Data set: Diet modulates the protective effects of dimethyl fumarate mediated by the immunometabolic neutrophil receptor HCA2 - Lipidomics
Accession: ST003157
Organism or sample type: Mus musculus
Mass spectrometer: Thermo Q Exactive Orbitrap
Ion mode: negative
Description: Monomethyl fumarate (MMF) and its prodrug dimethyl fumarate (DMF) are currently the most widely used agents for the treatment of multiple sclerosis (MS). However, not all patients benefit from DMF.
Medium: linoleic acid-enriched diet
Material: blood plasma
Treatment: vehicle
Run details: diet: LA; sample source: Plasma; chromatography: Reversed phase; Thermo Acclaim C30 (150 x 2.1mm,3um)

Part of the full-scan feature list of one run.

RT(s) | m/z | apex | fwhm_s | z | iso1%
764 | 2268.485 | 3.5e5 | 18 | 1 | 74
764 | 1780.193 | 3.2e5 | 18 | 1 | 108
764 | 1848.181 | 2.6e5 | 22 | 1 | 117
764 | 995.601 | 1.5e5 | 22 | - | -
764 | 1157.254 | 1.4e5 | 18 | - | -
768 | 1036.572 | 9.0e5 | 14 | - | -
768 | 1617.254 | 7.5e5 | 17 | 1 | 87
768 | 1662.185 | 6.4e5 | 14 | 1 | 113
768 | 927.610 | 5.4e5 | 35 | - | -
768 | 778.578 | 4.0e5 | 26 | 1 | 49
768 | 1659.225 | 3.6e5 | 26 | 1 | 58
768 | 1550.554 | 3.0e5 | 20 | 2 | 98
768 | 872.625 | 2.4e5 | 44 | - | -
771 | 1537.545 | 1.0e6 | 19 | 2 | 176
771 | 2242.470 | 9.3e5 | 17 | 1 | 141
771 | 1143.743 | 7.9e5 | 13 | 2 | 119
771 | 1591.238 | 6.3e5 | 20 | 1 | 97
771 | 1715.216 | 5.6e5 | 17 | - | -
771 | 2381.796 | 5.4e5 | 9 | 1 | 145
771 | 799.603 | 5.1e5 | 16 | - | -
771 | 1931.848 | 5.1e5 | 13 | 1 | 135
771 | 2502.825 | 4.8e5 | 22 | 1 | 85
771 | 1571.542 | 3.8e5 | 13 | 2 | 106
771 | 1584.936 | 3.2e5 | 13 | 1 | 104
771 | 2450.802 | 2.9e5 | 13 | - | -
771 | 2379.824 | 1.9e5 | 19 | 1 | 117
771 | 1632.221 | 1.9e5 | 14 | 1 | 71
771 | 837.582 | 1.2e5 | 22 | - | -
774 | 773.533 | 8.2e5 | 19 | 1 | 54
774 | 1634.232 | 7.9e5 | 16 | 1 | 95
774 | 849.594 | 6.9e5 | 32 | 1 | 52
774 | 1540.170 | 6.3e5 | 13 | 1 | 95
774 | 894.620 | 6.1e5 | 16 | 1 | 49
774 | 1610.186 | 5.3e5 | 19 | 1 | 88
774 | 267.653 | 5.2e5 | 13 | - | -
774 | 834.697 | 4.7e5 | 16 | - | -
774 | 831.968 | 3.9e5 | 16 | - | -
774 | 267.764 | 3.8e5 | 13 | - | -
774 | 1637.205 | 3.7e5 | 19 | 1 | 89
774 | 1514.148 | 3.5e5 | 13 | 1 | 63
774 | 267.541 | 3.2e5 | 13 | 3 | 63
774 | 1702.217 | 3.2e5 | 22 | 1 | 101
774 | 962.570 | 3.2e5 | 19 | 1 | 66
774 | 2327.145 | 3.0e5 | 13 | - | -
774 | 834.681 | 2.9e5 | 16 | - | -
774 | 874.621 | 2.5e5 | 16 | 1 | 66
774 | 756.556 | 2.5e5 | 13 | - | -
774 | 1750.172 | 2.2e5 | 19 | - | -
774 | 2422.826 | 2.1e5 | 13 | - | -
774 | 405.306 | 1.9e5 | 13 | - | -
774 | 405.055 | 1.8e5 | 13 | 2 | 67
774 | 1131.602 | 1.8e5 | 22 | - | -
774 | 2397.783 | 1.7e5 | 16 | 1 | 143
774 | 275.206 | 1.4e5 | 16 | - | -
774 | 267.868 | 1.1e5 | 13 | - | -
777 | 914.613 | 7.1e5 | 32 | 1 | 65
777 | 1664.239 | 5.3e5 | 9 | - | -
777 | 832.738 | 5.0e5 | 19 | - | -
777 | 832.762 | 3.6e5 | 19 | - | -
777 | 833.230 | 3.1e5 | 16 | - | -
777 | 772.528 | 2.4e5 | 19 | - | -
777 | 1486.903 | 2.2e5 | 12 | - | -
777 | 701.511 | 1.8e5 | 16 | - | -
777 | 2424.811 | 1.5e5 | 13 | 1 | 124
777 | 267.644 | 1.5e5 | 13 | - | -
777 | 275.317 | 1.1e5 | 16 | - | -
777 | 275.094 | 1.0e5 | 13 | - | -
777 | 275.088 | 5.9e4 | 13 | - | -
781 | 2430.863 | 1.0e6 | 16 | 1 | 146
781 | 832.503 | 8.0e5 | 19 | - | -
781 | 1556.165 | 6.2e5 | 10 | 1 | 85
781 | 869.672 | 3.0e5 | 16 | - | -
781 | 899.688 | 2.4e5 | 13 | - | -
781 | 836.543 | 2.4e5 | 13 | - | -
781 | 1705.194 | 1.9e5 | 29 | - | -
781 | 1252.794 | 1.9e5 | 13 | - | -
781 | 1080.785 | 1.9e5 | 19 | - | -
781 | 840.575 | 1.7e5 | 32 | - | -
781 | 2489.816 | 1.4e5 | 16 | 1 | 101
781 | 2466.778 | 1.3e5 | 19 | - | -
784 | 2543.784 | 7.3e5 | 29 | 1 | 157
784 | 2498.849 | 4.4e5 | 13 | 1 | 162
784 | 836.583 | 2.3e5 | 29 | - | -
787 | 1779.244 | 4.7e5 | 20 | 1 | 92
787 | 2611.767 | 3.9e5 | 17 | 1 | 160
787 | 810.567 | 2.5e5 | 13 | - | -
787 | 2566.835 | 2.2e5 | 13 | 1 | 157
787 | 2635.826 | 2.1e5 | 16 | 1 | 92
787 | 1847.228 | 2.1e5 | 20 | 1 | 105
787 | 1678.172 | 1.9e5 | 29 | 1 | 134
787 | 944.620 | 1.8e5 | 36 | - | -
787 | 1770.207 | 1.6e5 | 17 | 1 | 110
790 | 1892.162 | 6.4e5 | 13 | 1 | 114
790 | 908.639 | 5.6e5 | 20 | 1 | 67
790 | 991.635 | 4.7e5 | 23 | 1 | 56
790 | 890.568 | 4.0e5 | 23 | 1 | 40
790 | 1960.146 | 3.2e5 | 17 | 1 | 104
790 | 2679.757 | 2.7e5 | 16 | 1 | 118
790 | 1059.623 | 2.5e5 | 23 | 1 | 34
790 | 982.598 | 2.4e5 | 42 | - | -
790 | 1050.587 | 2.0e5 | 33 | - | -
790 | 917.585 | 1.9e5 | 30 | 1 | 56
790 | 1706.197 | 1.8e5 | 33 | - | -
790 | 2748.739 | 1.8e5 | 29 | 1 | 74
790 | 1012.611 | 1.7e5 | 20 | - | -
790 | 1838.196 | 1.5e5 | 13 | 1 | 71
790 | 1747.164 | 1.5e5 | 17 | - | -
790 | 1915.219 | 1.4e5 | 20 | 1 | 110
790 | 1732.225 | 1.4e5 | 23 | - | -
790 | 1773.175 | 1.4e5 | 20 | - | -
790 | 1098.542 | 1.2e5 | 20 | - | -
790 | 1030.555 | 1.2e5 | 20 | - | -
790 | 1800.210 | 1.1e5 | 20 | 1 | 73
790 | 1984.208 | 6.9e4 | 20 | - | -
790 | 851.605 | 6.2e4 | 23 | - | -
794 | 1172.547 | 5.1e5 | 35 | 1 | 64
794 | 718.540 | 2.5e5 | 14 | - | -
794 | 958.557 | 2.3e5 | 26 | - | -
794 | 1026.544 | 1.8e5 | 29 | 1 | 57
794 | 2570.811 | 1.7e5 | 20 | - | -
794 | 2028.132 | 1.6e5 | 17 | 1 | 132
794 | 1118.576 | 1.6e5 | 35 | - | -
794 | 1841.168 | 1.5e5 | 14 | 1 | 79
794 | 2706.790 | 1.4e5 | 10 | - | -
794 | 1615.257 | 1.4e5 | 14 | - | -
794 | 1080.598 | 1.4e5 | 26 | - | -
794 | 1186.565 | 1.2e5 | 34 | - | -
794 | 2097.127 | 1.2e5 | 16 | - | -
794 | 1683.245 | 1.1e5 | 14 | - | -
794 | 1704.196 | 1.1e5 | 20 | - | -
794 | 1907.181 | 9.7e4 | 14 | - | -
794 | 1162.518 | 8.4e4 | 36 | - | -
797 | 1714.219 | 7.0e5 | 26 | 1 | 92
797 | 1782.204 | 5.6e5 | 20 | 1 | 102
797 | 1850.191 | 3.7e5 | 20 | 1 | 103
797 | 870.669 | 2.9e5 | 17 | - | -
797 | 860.585 | 2.9e5 | 16 | 1 | 53
797 | 1211.802 | 2.3e5 | 14 | - | -
797 | 1918.179 | 2.2e5 | 20 | 1 | 105
797 | 1986.168 | 1.7e5 | 16 | 1 | 107
797 | 1241.537 | 1.6e5 | 39 | - | -
797 | 1618.266 | 1.6e5 | 13 | - | -
797 | 1053.561 | 1.5e5 | 36 | 1 | 67
797 | 1550.891 | 1.3e5 | 13 | - | -
797 | 1671.227 | 1.3e5 | 13 | - | -
797 | 940.629 | 1.2e5 | 48 | 1 | 76
797 | 1739.214 | 1.1e5 | 13 | - | -
797 | 1094.531 | 9.9e4 | 34 | 1 | 65
797 | 2123.146 | 8.7e4 | 22 | - | -
797 | 1669.285 | 8.0e4 | 23 | - | -
797 | 1910.152 | 6.9e4 | 20 | - | -
800 | 728.562 | 1.0e6 | 16 | 1 | 53
800 | 769.625 | 7.8e5 | 16 | 1 | 51
800 | 866.629 | 6.8e5 | 20 | 1 | 51
800 | 1672.247 | 3.5e5 | 16 | 1 | 76
800 | 950.613 | 3.2e5 | 23 | 1 | 52
800 | 872.638 | 2.9e5 | 30 | 1 | 42
800 | 1740.233 | 2.8e5 | 16 | 1 | 88
800 | 1808.222 | 2.3e5 | 16 | 1 | 95
800 | 1685.244 | 1.7e5 | 16 | 1 | 76
800 | 902.651 | 1.7e5 | 19 | 1 | 63
800 | 1039.650 | 1.6e5 | 26 | 1 | 62
800 | 796.549 | 1.5e5 | 16 | - | -
800 | 405.190 | 1.5e5 | 33 | - | -
800 | 1877.213 | 1.3e5 | 16 | - | -
800 | 1008.618 | 1.2e5 | 16 | - | -
800 | 2054.153 | 1.2e5 | 19 | 1 | 87
800 | 1944.195 | 1.2e5 | 13 | 1 | 94
800 | 1753.232 | 1.1e5 | 13 | 1 | 92
800 | 986.575 | 1.0e5 | 29 | - | -
800 | 1079.579 | 9.6e4 | 44 | - | -
800 | 970.640 | 5.7e4 | 33 | - | -
804 | 1062.589 | 9.6e5 | 42 | 1 | 57
804 | 897.634 | 7.9e5 | 19 | 1 | 55
804 | 1130.576 | 5.8e5 | 42 | 1 | 56
804 | 965.622 | 3.6e5 | 19 | 1 | 65
804 | 790.600 | 3.5e5 | 13 | 1 | 37
804 | 844.654 | 2.9e5 | 13 | - | -
804 | 844.550 | 2.8e5 | 13 | 1 | 55
804 | 1033.609 | 2.4e5 | 19 | - | -
804 | 848.596 | 2.0e5 | 19 | - | -
804 | 771.577 | 1.8e5 | 19 | - | -
804 | 1018.602 | 1.6e5 | 22 | 1 | 55
804 | 916.580 | 1.4e5 | 46 | - | -
804 | 984.569 | 1.3e5 | 42 | - | -
804 | 912.538 | 1.3e5 | 13 | - | -
804 | 1121.548 | 1.1e5 | 42 | - | -
804 | 1076.605 | 1.0e5 | 39 | 1 | 54
804 | 1120.543 | 9.9e4 | 41 | - | -
804 | 1169.585 | 9.7e4 | 16 | - | -
804 | 1127.613 | 9.1e4 | 36 | - | -
804 | 1011.591 | 8.4e4 | 39 | - | -
804 | 1086.589 | 8.1e4 | 23 | 1 | 82
804 | 873.674 | 7.3e4 | 26 | - | -
804 | 2012.183 | 6.9e4 | 13 | 1 | 141
804 | 2191.131 | 6.4e4 | 19 | - | -
804 | 1216.570 | 5.9e4 | 33 | - | -
804 | 1377.511 | 5.8e4 | 30 | - | -
806 | 842.631 | 1.0e6 | 25 | 1 | 49
806 | 752.562 | 9.3e5 | 16 | 1 | 48
806 | 812.546 | 9.0e5 | 16 | 1 | 47
806 | 880.533 | 4.3e5 | 16 | 1 | 47
806 | 891.603 | 2.8e5 | 16 | 1 | 54
806 | 881.679 | 2.6e5 | 16 | 1 | 49
806 | 1240.533 | 2.5e5 | 43 | - | -
806 | 820.551 | 1.5e5 | 12 | 1 | 43
806 | 1101.597 | 1.3e5 | 19 | 1 | 60
806 | 865.584 | 1.3e5 | 12 | 1 | 64
806 | 910.617 | 1.3e5 | 19 | 1 | 42
806 | 1052.555 | 1.2e5 | 45 | - | -
806 | 992.585 | 1.0e5 | 36 | - | -
806 | 1144.592 | 1.0e5 | 35 | - | -
806 | 898.584 | 1.0e5 | 97 | - | -
806 | 1559.186 | 7.6e4 | 13 | - | -
806 | 978.606 | 7.4e4 | 18 | - | -
806 | 782.609 | 7.2e4 | 21 | - | -
806 | 943.605 | 7.0e4 | 44 | - | -
806 | 888.538 | 6.7e4 | 23 | - | -
806 | 1280.567 | 6.1e4 | 32 | - | -
806 | 1154.577 | 6.1e4 | 19 | - | -
806 | 635.506 | 5.0e4 | 16 | - | -
806 | 1242.531 | 4.7e4 | 16 | - | -
810 | 868.647 | 7.2e5 | 21 | 1 | 67
810 | 948.521 | 3.2e5 | 16 | 1 | 49
810 | 1016.508 | 2.1e5 | 12 | 1 | 46
810 | 1084.494 | 1.2e5 | 16 | 1 | 51
810 | 936.639 | 1.1e5 | 18 | 1 | 59
810 | 1257.522 | 6.5e4 | 38 | - | -
810 | 714.548 | 5.5e4 | 13 | - | -
810 | 1046.596 | 5.1e4 | 13 | - | -
813 | 1381.862 | 4.1e5 | 15 | 1 | 80
813 | 1456.893 | 3.7e5 | 15 | 1 | 88
813 | 722.516 | 2.3e5 | 15 | - | -
813 | 838.600 | 1.9e5 | 15 | 1 | 57
813 | 940.684 | 1.8e5 | 10 | - | -
813 | 1308.521 | 1.7e5 | 43 | 1 | 60
813 | 1536.881 | 1.7e5 | 13 | 1 | 85
813 | 1376.509 | 9.7e4 | 36 | - | -
813 | 1189.536 | 7.6e4 | 35 | - | -
813 | 1004.623 | 7.0e4 | 15 | - | -
813 | 1335.854 | 6.8e4 | 12 | - | -
813 | 1444.497 | 6.7e4 | 23 | 1 | 72
813 | 1322.543 | 5.8e4 | 29 | 1 | 53
816 | 1494.909 | 5.8e5 | 14 | 1 | 84
816 | 920.648 | 3.8e5 | 14 | 1 | 58
816 | 896.687 | 2.9e5 | 12 | 1 | 57
816 | 812.585 | 2.3e5 | 14 | 1 | 52
816 | 1449.850 | 1.8e5 | 12 | 1 | 76
816 | 894.664 | 1.4e5 | 17 | 1 | 60
816 | 748.532 | 9.7e4 | 26 | - | -
816 | 1562.896 | 9.0e4 | 11 | - | -
816 | 988.635 | 8.9e4 | 11 | - | -
816 | 1100.840 | 8.2e4 | 12 | - | -
816 | 1512.483 | 4.6e4 | 20 | - | -
816 | 1325.511 | 4.4e4 | 20 | - | -
819 | 786.569 | 3.0e5 | 17 | 1 | 52
819 | 529.465 | 1.4e5 | 14 | - | -
819 | 612.560 | 1.1e5 | 14 | - | -
819 | 916.651 | 9.3e4 | 16 | 1 | 57
819 | 566.554 | 6.9e4 | 11 | - | -
819 | 966.698 | 6.7e4 | 23 | 1 | 71
819 | 966.571 | 6.5e4 | 83 | - | -
819 | 1060.573 | 5.5e4 | 35 | - | -
819 | 854.556 | 4.4e4 | 11 | - | -
819 | 1102.546 | 4.0e4 | 71 | - | -
822 | 1198.564 | 3.8e5 | 45 | 1 | 63
822 | 1334.537 | 1.7e5 | 39 | 1 | 64
822 | 988.735 | 1.1e5 | 10 | 1 | 52
822 | 764.563 | 1.1e5 | 10 | 1 | 61
822 | 1212.581 | 8.7e4 | 39 | 1 | 54
822 | 1147.565 | 7.5e4 | 43 | - | -
822 | 841.620 | 6.1e4 | 16 | - | -
822 | 1538.500 | 6.1e4 | 23 | 1 | 68
822 | 1416.546 | 5.2e4 | 13 | - | -
822 | 1348.556 | 5.2e4 | 28 | 1 | 75
822 | 899.586 | 4.9e4 | 77 | - | -
822 | 1484.534 | 4.3e4 | 13 | - | -
822 | 940.555 | 3.9e4 | 16 | - | -
824 | 862.600 | 3.4e5 | 19 | 1 | 54
824 | 609.560 | 3.4e5 | 13 | 1 | 35
824 | 1266.550 | 2.6e5 | 39 | 1 | 61
824 | 1034.740 | 2.4e5 | 16 | 1 | 72
824 | 1402.525 | 1.2e5 | 32 | 1 | 64
824 | 805.647 | 1.1e5 | 16 | - | -
824 | 563.554 | 1.0e5 | 13 | - | -
824 | 1470.512 | 7.5e4 | 40 | 1 | 72
824 | 930.588 | 6.4e4 | 13 | 1 | 64
824 | 1102.727 | 6.3e4 | 10 | 1 | 62
824 | 626.551 | 6.2e4 | 10 | - | -
824 | 1256.516 | 5.9e4 | 37 | - | -
824 | 1283.538 | 4.9e4 | 26 | - | -
824 | 1324.505 | 4.4e4 | 28 | - | -
824 | 1281.569 | 4.2e4 | 26 | - | -
827 | 794.575 | 2.8e5 | 16 | 1 | 53
827 | 800.611 | 1.1e5 | 19 | - | -
827 | 1188.529 | 8.0e4 | 41 | - | -
827 | 896.642 | 5.9e4 | 36 | - | -
827 | 1215.553 | 5.9e4 | 37 | - | -
827 | 858.558 | 4.8e4 | 13 | - | -
829 | 870.626 | 7.9e5 | 16 | 1 | 55
829 | 875.690 | 7.8e5 | 14 | 1 | 52
829 | 890.632 | 2.7e5 | 19 | 1 | 58
829 | 943.677 | 1.5e5 | 14 | 1 | 63
829 | 938.614 | 1.3e5 | 16 | 1 | 56
829 | 1355.845 | 1.1e5 | 14 | 1 | 91
829 | 1011.666 | 8.2e4 | 17 | - | -
829 | 815.667 | 8.0e4 | 17 | - | -
829 | 1006.602 | 7.2e4 | 14 | - | -
829 | 810.605 | 5.8e4 | 22 | - | -
829 | 1074.592 | 5.7e4 | 16 | - | -
829 | 762.568 | 5.0e4 | 27 | - | -
832 | 783.641 | 9.0e5 | 17 | 1 | 51
832 | 979.639 | 7.4e5 | 17 | 1 | 54
832 | 836.585 | 4.8e5 | 17 | 1 | 49
832 | 1047.627 | 4.3e5 | 20 | 1 | 61
832 | 1115.615 | 3.4e5 | 23 | 1 | 53
832 | 1183.602 | 1.9e5 | 23 | 1 | 63
832 | 688.592 | 1.6e5 | 14 | - | -
832 | 1646.979 | 1.6e5 | 14 | 1 | 94
832 | 1510.903 | 1.4e5 | 11 | 1 | 74
832 | 1251.589 | 1.2e5 | 23 | 1 | 65
832 | 642.586 | 1.2e5 | 12 | - | -
832 | 904.572 | 8.8e4 | 14 | - | -
832 | 1319.578 | 8.7e4 | 20 | 1 | 75
832 | 1387.568 | 6.3e4 | 20 | - | -
832 | 887.691 | 5.6e4 | 14 | - | -
832 | 1793.266 | 5.1e4 | 12 | - | -
832 | 1862.253 | 4.4e4 | 12 | - | -
835 | 1604.868 | 8.9e5 | 17 | 1 | 85
835 | 780.639 | 6.3e5 | 14 | 1 | 56
835 | 754.577 | 3.3e5 | 32 | 1 | 50
835 | 1469.396 | 3.2e5 | 11 | 1 | 58
835 | 1537.382 | 2.1e5 | 11 | - | -
835 | 870.669 | 2.0e5 | 11 | 1 | 55
835 | 636.596 | 1.8e5 | 17 | 1 | 41
835 | 816.616 | 1.7e5 | 17 | - | -
835 | 682.602 | 1.4e5 | 14 | 1 | 41
835 | 1387.873 | 1.3e5 | 14 | 1 | 77
835 | 894.627 | 1.2e5 | 11 | - | -
835 | 1605.370 | 1.2e5 | 11 | - | -
835 | 2283.511 | 1.2e5 | 9 | - | -
835 | 1550.896 | 1.1e5 | 14 | 1 | 77
835 | 1570.877 | 1.0e5 | 11 | 2 | 160
835 | 1470.091 | 8.7e4 | 11 | - | -
835 | 2268.550 | 8.3e4 | 11 | - | -
835 | 1639.362 | 8.0e4 | 11 | 2 | 104
835 | 1673.361 | 7.7e4 | 11 | - | -
835 | 367.225 | 5.6e4 | 11 | - | -
835 | 2257.489 | 4.9e4 | 14 | - | -
835 | 665.506 | 4.5e4 | 77 | - | -
835 | 1265.605 | 4.0e4 | 23 | - | -
838 | 956.670 | 7.5e5 | 14 | 1 | 60
838 | 878.652 | 6.9e5 | 11 | 1 | 50
838 | 932.709 | 6.1e5 | 11 | 1 | 57
838 | 610.581 | 6.0e5 | 14 | 1 | 42
838 | 905.673 | 4.7e5 | 11 | 1 | 54
838 | 656.587 | 4.2e5 | 14 | 1 | 46
838 | 1672.857 | 3.7e5 | 17 | 1 | 101
838 | 1008.722 | 2.9e5 | 17 | 1 | 59
838 | 1136.861 | 2.2e5 | 11 | - | -
838 | 1503.389 | 2.1e5 | 11 | 1 | 61
838 | 1024.659 | 2.1e5 | 14 | 1 | 52
838 | 1503.891 | 1.8e5 | 11 | 1 | 33
838 | 962.720 | 1.4e5 | 11 | 1 | 57
838 | 1740.846 | 1.3e5 | 14 | 1 | 113
838 | 700.614 | 9.4e4 | 8 | - | -
838 | 926.917 | 9.3e4 | 14 | 2 | 107
838 | 1808.832 | 9.2e4 | 11 | 1 | 65
838 | 1076.709 | 9.0e4 | 11 | - | -
838 | 1092.646 | 9.0e4 | 11 | - | -
838 | 673.577 | 9.0e4 | 8 | - | -
838 | 646.557 | 8.9e4 | 11 | - | -
838 | 1061.641 | 8.1e4 | 23 | - | -
838 | 1618.888 | 7.8e4 | 14 | 1 | 85
838 | 1469.744 | 7.1e4 | 11 | - | -
838 | 960.912 | 6.8e4 | 14 | 2 | 88
838 | 892.924 | 6.4e4 | 14 | 1 | 46
838 | 740.527 | 6.1e4 | 11 | - | -
838 | 1686.878 | 5.2e4 | 11 | 1 | 85
838 | 1160.636 | 5.1e4 | 14 | - | -
838 | 994.905 | 5.1e4 | 14 | 2 | 91
838 | 716.563 | 4.2e4 | 14 | - | -
841 | 1452.900 | 1.8e5 | 14 | 1 | 86
841 | 1219.810 | 1.2e5 | 11 | 1 | 64
841 | 624.560 | 8.7e4 | 11 | - | -
844 | 820.612 | 2.0e5 | 20 | 1 | 51
844 | 790.543 | 8.8e4 | 12 | - | -
844 | 856.572 | 5.2e4 | 14 | - | -
847 | 828.597 | 5.2e5 | 14 | 1 | 55
847 | 1500.920 | 3.5e5 | 14 | 1 | 90
847 | 788.584 | 3.3e5 | 17 | 1 | 49
847 | 846.568 | 2.6e5 | 14 | 1 | 58
847 | 873.678 | 2.6e5 | 14 | 1 | 62
847 | 918.663 | 2.3e5 | 20 | 1 | 52
847 | 849.674 | 2.2e5 | 14 | 1 | 48
847 | 914.556 | 1.6e5 | 14 | 1 | 54
847 | 982.544 | 1.2e5 | 17 | 1 | 54
847 | 896.583 | 1.1e5 | 14 | 1 | 54
847 | 1050.531 | 9.9e4 | 29 | - | -
847 | 941.666 | 7.0e4 | 14 | 1 | 42
